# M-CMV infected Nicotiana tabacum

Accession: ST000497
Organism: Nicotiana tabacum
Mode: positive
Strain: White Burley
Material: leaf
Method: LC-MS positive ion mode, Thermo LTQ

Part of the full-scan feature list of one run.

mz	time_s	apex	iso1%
224.2	48	1.5e4	-
165.1	48	1.9e4	-
277.3	48	1.8e4	-
184.1	49	4.8e4	-
391.2	49	2.0e4	-
215.1	49	1.1e4	-
254.1	49	9.8e3	-
302.2	49	9.8e3	-
287.1	49	5.3e4	-
293.2	49	1.6e4	27
240.1	49	1.4e4	-
522.1	49	3.1e4	16
360.1	50	4.1e4	23
269.1	50	2.4e4	-
669.2	50	2.2e4	30
543.4	50	1.2e4	-
324.2	50	1.2e4	-
154.0	50	4.1e4	-
123.1	50	2.1e4	-
258.2	50	1.2e4	-
288.2	50	1.1e4	-
246.3	50	3.4e4	-
306.1	50	1.2e4	-
264.2	51	4.4e4	29
101.0	51	3.3e4	-
362.1	51	1.0e4	-
273.1	51	3.0e4	-
248.1	51	2.5e4	-
380.0	51	1.8e4	25
138.1	51	1.5e4	-
247.3	52	4.2e4	-
182.1	52	3.9e4	-
342.9	52	2.8e4	-
684.2	52	1.6e4	39
177.1	52	1.3e4	-
584.0	52	3.3e4	21
344.2	52	1.2e4	-
167.0	53	4.4e4	-
267.2	53	3.1e4	23
206.2	53	2.5e4	-
436.8	53	2.2e4	9
320.1	53	1.2e4	-
214.2	53	9.5e3	-
157.0	53	3.6e4	-
245.2	53	2.5e4	-
419.9	53	1.5e4	43
162.2	53	1.4e4	-
236.2	53	1.4e4	-
405.1	53	1.1e4	-
571.0	53	1.1e4	51
340.2	53	4.2e4	-
203.1	53	2.0e4	-
325.1	53	1.7e4	-
271.1	54	2.7e4	-
270.1	54	1.6e4	-
209.1	54	1.5e4	-
413.9	55	1.6e4	25
307.1	55	1.1e4	-
276.3	55	2.0e4	-
220.0	55	1.8e4	-
684.1	55	1.1e4	-
88.1	56	3.0e4	-
260.2	56	1.9e4	-
266.0	56	9.3e3	-
284.2	56	1.6e4	-
218.2	56	1.1e4	-
341.3	56	1.8e4	-
487.2	57	9.7e3	21
395.2	57	9.2e3	-
395.9	57	2.3e4	19
234.1	57	1.4e4	-
235.1	57	1.2e4	-
515.4	58	2.2e4	23
192.1	58	1.7e4	-
233.2	58	1.4e4	-
208.2	59	1.1e4	-
186.1	59	4.6e4	-
217.2	59	2.0e4	-
86.0	59	1.4e4	-
208.0	59	1.0e4	-
303.4	59	9.7e3	-
174.1	60	3.7e4	-
197.2	60	1.1e4	-
346.1	60	1.5e4	25
302.2	61	1.0e4	-
192.2	62	4.4e4	-
189.2	62	1.1e4	-
194.1	62	1.3e4	-
281.2	62	9.8e3	-
325.2	62	9.6e3	-
238.2	63	1.2e4	-
427.1	64	3.9e4	28
222.0	64	1.5e4	-
430.1	64	1.3e4	-
390.5	64	1.2e4	-
245.1	64	2.1e4	-
426.3	64	9.4e3	-
447.8	65	4.1e4	-
243.1	65	1.8e4	-
515.4	65	1.7e4	38
357.1	65	1.1e4	-
120.2	65	1.3e4	-
254.0	65	9.4e3	-
468.1	65	9.4e3	-
91.0	65	2.4e4	-
284.2	65	1.2e4	-
142.1	66	4.5e4	-
321.4	66	1.1e4	-
451.1	66	1.1e4	39
430.9	67	5.1e4	20
107.1	67	3.7e4	-
510.1	67	3.3e4	-
225.7	67	3.2e4	-
511.0	67	2.0e4	-
509.4	67	1.8e4	-
175.1	67	1.5e4	-
607.8	67	1.5e4	-
513.0	67	1.4e4	34
543.0	67	1.1e4	-
358.2	67	1.7e4	-
663.9	67	1.2e4	-
449.1	68	1.7e4	-
403.0	68	1.3e4	26
114.1	68	4.6e4	-
124.1	68	3.2e4	-
216.2	68	9.4e3	-
252.1	68	9.2e3	-
237.0	68	9.1e3	-
215.2	68	3.0e4	-
220.2	68	1.6e4	-
214.2	68	1.6e4	-
177.1	68	1.2e4	-
229.3	69	2.9e4	24
286.4	69	1.3e4	-
457.1	69	9.8e3	-
178.1	69	9.5e3	-
356.2	69	4.5e4	36
148.2	69	2.8e4	-
341.0	69	2.0e4	27
231.2	69	1.9e4	-
344.2	69	1.3e4	31
314.2	70	4.1e4	17
308.3	70	2.2e4	-
235.3	70	2.0e4	-
286.1	70	1.9e4	-
158.3	70	1.3e4	-
195.2	70	4.0e4	-
440.8	70	3.0e4	32
590.0	70	2.0e4	52
638.3	70	1.9e4	-
360.3	70	1.5e4	-
196.1	71	1.5e4	-
236.0	71	1.5e4	-
111.1	72	1.4e4	-
354.9	73	1.2e4	-
638.2	73	1.0e4	-
600.1	73	1.4e4	38
281.1	73	1.2e4	-
440.2	74	2.7e4	-
363.0	74	1.9e4	-
110.4	74	1.3e4	-
239.0	74	9.4e3	-
473.7	74	9.4e3	-
81.0	74	9.0e3	-
314.2	74	2.4e4	-
401.4	74	2.2e4	-
175.1	74	1.4e4	-
247.1	74	1.3e4	-
354.5	74	1.2e4	-
80.2	74	1.2e4	-
282.2	74	9.0e3	-
441.0	75	4.2e4	-
160.2	75	3.0e4	-
110.8	75	2.3e4	-
436.0	75	1.9e4	-
138.1	75	1.7e4	-
190.1	75	1.6e4	-
226.0	75	1.2e4	-
515.4	76	4.9e4	29
406.8	76	3.6e4	20
401.2	76	2.2e4	-
225.0	76	2.2e4	-
352.4	76	2.1e4	16
401.8	76	2.0e4	19
364.1	76	1.5e4	-
443.1	76	1.2e4	-
237.1	76	1.1e4	-
522.2	76	9.1e3	-
316.1	76	5.1e4	22
292.2	76	2.8e4	24
407.0	76	2.5e4	29
535.9	76	1.2e4	-
615.1	76	9.3e3	23
214.3	77	4.7e4	-
544.0	77	9.6e3	39
321.2	77	2.4e4	-
344.3	77	2.3e4	35
346.3	77	1.4e4	25
137.1	77	1.3e4	-
227.1	77	1.6e4	-
